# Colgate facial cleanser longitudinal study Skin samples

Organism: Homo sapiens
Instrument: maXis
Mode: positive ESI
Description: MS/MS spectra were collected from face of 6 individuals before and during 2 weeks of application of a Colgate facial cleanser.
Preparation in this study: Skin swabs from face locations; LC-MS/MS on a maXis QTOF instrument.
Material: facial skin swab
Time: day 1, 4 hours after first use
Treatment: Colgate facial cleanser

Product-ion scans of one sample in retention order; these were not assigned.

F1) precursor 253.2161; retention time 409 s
[83.085 28]
[93.073 20]
[95.096 17]
[121.104 25]
[139.113 23]
[165.128 25]
[197.158 17]
[217.200 28]
[217.218 20]
[235.209 100]

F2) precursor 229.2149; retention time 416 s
[83.049 7]
[97.067 7]
[97.101 5]
[101.064 15]
[109.106 5]
[143.111 5]
[185.151 5]
[195.171 5]
[200.123 5]
[229.213 100]

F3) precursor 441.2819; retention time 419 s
[151.095 4]
[152.102 1]
[211.249 2]
[231.059 1]
[231.089 1]
[263.225 1]
[336.360 1]
[361.327 3]
[439.297 4]
[441.282 100]

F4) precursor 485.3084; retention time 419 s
[263.044 8]
[275.109 12]
[319.112 11]
[375.169 27]
[376.175 4]
[405.353 2]
[431.233 19]
[432.230 4]
[483.331 3]
[485.308 100]

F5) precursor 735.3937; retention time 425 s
[281.243 4]
[337.104 2]
[339.283 6]
[377.259 2]
[615.445 7]
[655.493 4]
[656.500 2]
[732.464 3]
[733.443 4]
[735.390 100]

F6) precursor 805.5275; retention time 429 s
[133.083 1]
[281.246 1]
[282.252 1]
[383.326 1]
[485.252 13]
[486.254 3]
[551.308 3]
[801.575 2]
[802.581 1]
[805.529 100]

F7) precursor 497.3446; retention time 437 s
[151.097 3]
[195.125 4]
[231.091 3]
[237.215 4]
[238.229 3]
[243.159 3]
[255.228 9]
[295.271 3]
[495.356 5]
[497.350 100]

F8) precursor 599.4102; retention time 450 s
[113.133 1]
[209.161 1]
[317.150 1]
[363.158 2]
[515.391 4]
[516.398 17]
[517.396 4]
[518.401 1]
[545.252 2]
[599.414 100]

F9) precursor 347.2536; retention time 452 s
[83.085 7]
[191.067 4]
[203.186 4]
[205.088 3]
[253.228 5]
[253.259 4]
[254.264 6]
[327.283 9]
[328.296 5]
[347.249 100]

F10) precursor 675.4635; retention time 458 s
[95.087 5]
[133.084 7]
[309.277 16]
[337.097 4]
[355.175 4]
[359.172 4]
[672.418 10]
[672.482 5]
[673.438 11]
[675.473 100]

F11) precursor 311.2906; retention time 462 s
[109.103 31]
[111.115 23]
[147.108 21]
[177.150 21]
[179.136 22]
[247.232 54]
[265.257 50]
[266.251 24]
[270.279 22]
[311.288 100]

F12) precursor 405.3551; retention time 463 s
[89.056 23]
[103.071 7]
[133.084 54]
[178.102 10]
[195.120 69]
[196.118 10]
[283.266 9]
[330.310 7]
[339.227 7]
[405.351 100]

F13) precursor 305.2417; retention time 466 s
[164.146 5]
[221.152 7]
[265.252 8]
[289.136 6]
[305.241 100]

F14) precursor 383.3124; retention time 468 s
[97.068 5]
[125.090 4]
[198.190 5]
[236.100 5]
[265.133 4]
[338.354 9]
[339.341 10]
[381.211 4]
[381.287 10]
[383.310 100]

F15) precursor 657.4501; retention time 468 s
[231.135 2]
[233.170 3]
[298.279 2]
[319.218 2]
[375.213 2]
[467.432 2]
[654.471 2]
[654.569 3]
[655.083 2]
[657.451 100]

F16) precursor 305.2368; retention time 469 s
[109.100 18]
[121.028 18]
[169.077 14]
[171.085 14]
[171.120 11]
[305.241 100]

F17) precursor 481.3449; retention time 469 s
[107.089 2]
[137.054 2]
[218.103 2]
[309.171 2]
[451.066 1]
[463.353 2]
[473.247 1]
[479.326 5]
[479.376 2]
[481.340 100]

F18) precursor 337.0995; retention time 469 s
[125.132 57]
[231.230 58]
[273.247 50]
[274.249 53]
[289.244 60]
[291.264 63]
[299.259 59]
[307.263 100]
[335.224 73]
[335.249 63]

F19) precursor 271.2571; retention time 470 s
[85.103 6]
[95.082 4]
[97.064 3]
[101.057 3]
[111.112 3]
[125.092 4]
[151.146 3]
[163.138 3]
[251.228 3]
[271.258 100]

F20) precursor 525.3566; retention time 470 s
[109.087 9]
[113.100 9]
[163.092 10]
[167.112 10]
[235.071 9]
[309.248 9]
[349.188 10]
[396.350 14]
[433.100 9]
[523.368 100]

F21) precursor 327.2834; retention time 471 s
[123.123 32]
[125.092 29]
[216.152 23]
[235.252 23]
[247.262 26]
[265.257 60]
[266.261 47]
[282.232 33]
[299.260 100]
[300.264 23]

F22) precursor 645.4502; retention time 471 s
[97.062 2]
[167.103 2]
[195.106 2]
[197.127 2]
[215.172 2]
[279.150 2]
[375.195 2]
[594.413 2]
[643.457 2]
[645.442 100]

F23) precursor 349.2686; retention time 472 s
[126.158 45]
[155.139 82]
[197.157 97]
[209.075 100]
[251.125 56]
[255.062 44]
[331.192 45]
[347.192 51]
[347.264 90]

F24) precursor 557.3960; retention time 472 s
[83.079 100]
[102.063 84]
[145.004 80]
[149.144 100]
[188.101 90]
[239.026 91]
[249.086 84]
[349.242 80]
[383.268 95]
[555.433 93]

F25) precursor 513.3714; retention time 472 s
[161.099 46]
[193.083 78]
[197.103 64]
[209.187 50]
[215.211 48]
[219.088 58]
[255.204 72]
[335.296 47]
[510.359 100]
[511.356 98]

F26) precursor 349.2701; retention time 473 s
[101.058 5]
[171.116 7]
[261.215 6]
[280.134 4]
[305.229 7]
[309.177 6]
[331.139 6]
[333.153 6]
[347.276 6]
[349.266 100]

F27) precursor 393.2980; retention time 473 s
[79.045 7]
[91.054 6]
[173.122 13]
[175.141 9]
[203.178 17]
[229.183 9]
[345.229 10]
[391.221 7]
[391.270 12]
[393.293 100]

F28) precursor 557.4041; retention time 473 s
[109.092 74]
[134.048 85]
[151.057 82]
[177.103 70]
[252.129 75]
[259.126 68]
[269.237 85]
[309.118 79]
[555.207 82]
[555.379 100]

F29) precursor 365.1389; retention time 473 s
[233.224 7]
[243.084 15]
[251.181 8]
[303.117 7]
[324.301 8]
[335.185 8]
[363.176 10]
[363.268 18]
[363.329 9]
[365.137 100]

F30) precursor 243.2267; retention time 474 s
[95.080 23]
[101.060 15]
[109.096 10]
[177.169 14]
[199.077 11]
[203.122 9]
[215.186 36]
[216.197 11]
[233.201 11]
[243.223 100]

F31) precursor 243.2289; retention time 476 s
[89.064 16]
[103.074 13]
[121.100 16]
[195.168 13]
[201.113 12]
[209.187 13]
[215.198 56]
[216.206 19]
[233.195 11]
[243.230 100]

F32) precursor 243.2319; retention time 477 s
[103.072 16]
[121.100 9]
[144.099 11]
[168.069 10]
[215.203 19]
[216.205 7]
[225.116 8]
[226.175 9]
[233.208 9]
[243.228 100]

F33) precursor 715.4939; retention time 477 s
[153.130 2]
[311.148 2]
[341.172 2]
[359.293 2]
[401.217 3]
[419.228 3]
[431.278 2]
[441.269 2]
[712.530 2]
[715.492 100]

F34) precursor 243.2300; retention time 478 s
[103.075 18]
[103.120 2]
[113.096 8]
[117.090 7]
[160.948 9]
[195.169 8]
[215.199 27]
[215.958 2]
[233.205 12]
[243.229 100]

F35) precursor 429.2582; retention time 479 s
[95.085 15]
[98.064 19]
[153.093 11]
[165.171 15]
[186.189 11]
[255.116 11]
[370.232 11]
[427.174 12]
[427.349 23]
[429.263 100]

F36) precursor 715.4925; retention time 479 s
[87.044 3]
[203.124 2]
[289.146 3]
[303.209 3]
[427.211 3]
[507.362 3]
[711.546 4]
[713.439 4]
[713.484 5]
[715.500 100]

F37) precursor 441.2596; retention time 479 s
[99.076 28]
[127.066 25]
[151.099 27]
[187.140 24]
[196.102 24]
[229.196 29]
[249.117 30]
[295.242 24]
[439.305 72]
[441.256 100]

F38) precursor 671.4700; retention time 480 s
[111.068 2]
[257.260 2]
[269.261 2]
[322.034 2]
[337.158 2]
[371.331 3]
[375.199 3]
[615.439 2]
[669.475 4]
[671.477 100]

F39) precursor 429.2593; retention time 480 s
[153.074 27]
[175.081 32]
[249.140 20]
[280.164 30]
[324.329 49]
[357.179 20]
[413.342 22]
[427.307 43]
[427.342 39]
[429.261 100]

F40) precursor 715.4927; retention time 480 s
[87.044 10]
[275.238 6]
[295.176 4]
[299.163 4]
[353.241 7]
[365.143 5]
[448.265 4]
[713.456 4]
[713.490 4]
[715.493 100]

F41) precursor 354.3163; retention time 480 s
[97.043 22]
[169.087 17]
[209.116 16]
[224.089 17]
[225.070 19]
[253.216 22]
[295.110 19]
[331.297 53]
[332.313 25]
[354.315 100]

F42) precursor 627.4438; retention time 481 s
[187.110 3]
[199.094 3]
[209.080 3]
[267.230 3]
[275.144 3]
[347.224 3]
[409.378 3]
[487.406 3]
[625.420 6]
[627.441 100]

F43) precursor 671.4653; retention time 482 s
[126.135 7]
[145.103 9]
[215.181 7]
[234.173 7]
[311.298 10]
[407.190 7]
[615.454 9]
[616.477 7]
[669.472 8]
[671.468 100]

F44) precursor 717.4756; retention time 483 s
[311.294 2]
[365.129 1]
[433.209 1]
[451.218 4]
[599.448 1]
[659.472 11]
[660.471 4]
[661.481 1]
[715.495 4]
[717.476 100]

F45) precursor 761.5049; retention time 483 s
[264.243 2]
[293.212 3]
[390.206 2]
[453.179 3]
[503.235 3]
[673.473 2]
[703.495 16]
[704.498 4]
[759.505 7]
[761.504 100]

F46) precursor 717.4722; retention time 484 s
[365.142 3]
[433.200 2]
[434.205 2]
[451.221 5]
[659.477 10]
[660.473 3]
[661.480 2]
[714.509 3]
[715.500 5]
[717.473 100]

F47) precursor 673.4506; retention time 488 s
[111.080 8]
[117.093 6]
[133.091 8]
[285.261 8]
[295.117 6]
[313.289 7]
[539.390 8]
[615.449 12]
[671.465 15]
[673.448 100]

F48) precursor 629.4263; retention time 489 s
[109.104 12]
[167.106 11]
[249.153 11]
[319.187 10]
[417.265 9]
[434.358 10]
[469.383 12]
[572.392 10]
[627.429 14]
[629.424 100]

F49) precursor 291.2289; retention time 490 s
[133.087 18]
[184.886 17]
[193.097 15]
[229.115 5]
[274.157 28]
[291.226 100]

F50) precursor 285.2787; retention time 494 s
[95.079 9]
[177.125 4]
[201.188 4]
[223.203 5]
[225.213 4]
[233.155 5]
[243.118 5]
[243.232 5]
[270.258 4]
[285.275 100]

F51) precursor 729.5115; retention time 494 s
[165.089 1]
[293.209 2]
[329.153 1]
[338.324 2]
[365.119 1]
[419.220 2]
[531.376 1]
[727.377 1]
[727.447 1]
[729.509 100]

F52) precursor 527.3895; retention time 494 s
[97.093 5]
[191.158 4]
[199.020 4]
[217.042 4]
[237.086 4]
[267.115 5]
[397.192 4]
[418.031 5]
[525.502 4]
[527.396 100]

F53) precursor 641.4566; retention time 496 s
[173.120 3]
[241.117 3]
[299.041 2]
[301.275 2]
[311.291 2]
[561.360 2]
[561.451 2]
[599.455 2]
[639.487 4]
[641.457 100]

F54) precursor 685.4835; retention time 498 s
[221.133 4]
[235.164 4]
[338.323 4]
[366.146 4]
[387.234 3]
[545.346 4]
[621.426 6]
[627.438 4]
[683.502 7]
[685.482 100]

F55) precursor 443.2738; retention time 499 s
[153.094 8]
[163.145 9]
[177.130 9]
[197.084 7]
[209.145 8]
[249.153 7]
[343.158 8]
[399.230 7]
[427.300 8]
[443.271 100]

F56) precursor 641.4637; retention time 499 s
[91.054 7]
[182.161 7]
[264.278 7]
[329.139 8]
[331.225 10]
[391.229 8]
[599.410 7]
[638.427 9]
[639.415 9]
[641.456 100]

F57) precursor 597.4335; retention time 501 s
[103.063 8]
[126.135 7]
[287.146 8]
[309.288 8]
[325.152 9]
[327.356 8]
[397.386 9]
[499.365 7]
[595.447 7]
[597.432 100]

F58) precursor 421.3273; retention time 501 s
[117.090 7]
[135.115 7]
[145.101 7]
[163.078 7]
[279.157 7]
[279.201 8]
[343.227 10]
[365.130 9]
[419.329 9]
[421.329 100]

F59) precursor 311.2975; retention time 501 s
[114.085 40]
[158.155 32]
[181.173 46]
[209.071 42]
[213.149 38]
[247.241 34]
[251.128 30]
[309.132 37]
[309.168 100]
[309.207 41]

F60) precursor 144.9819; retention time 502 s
[121.966 74]
[122.118 5]
[131.964 21]
[144.986 100]
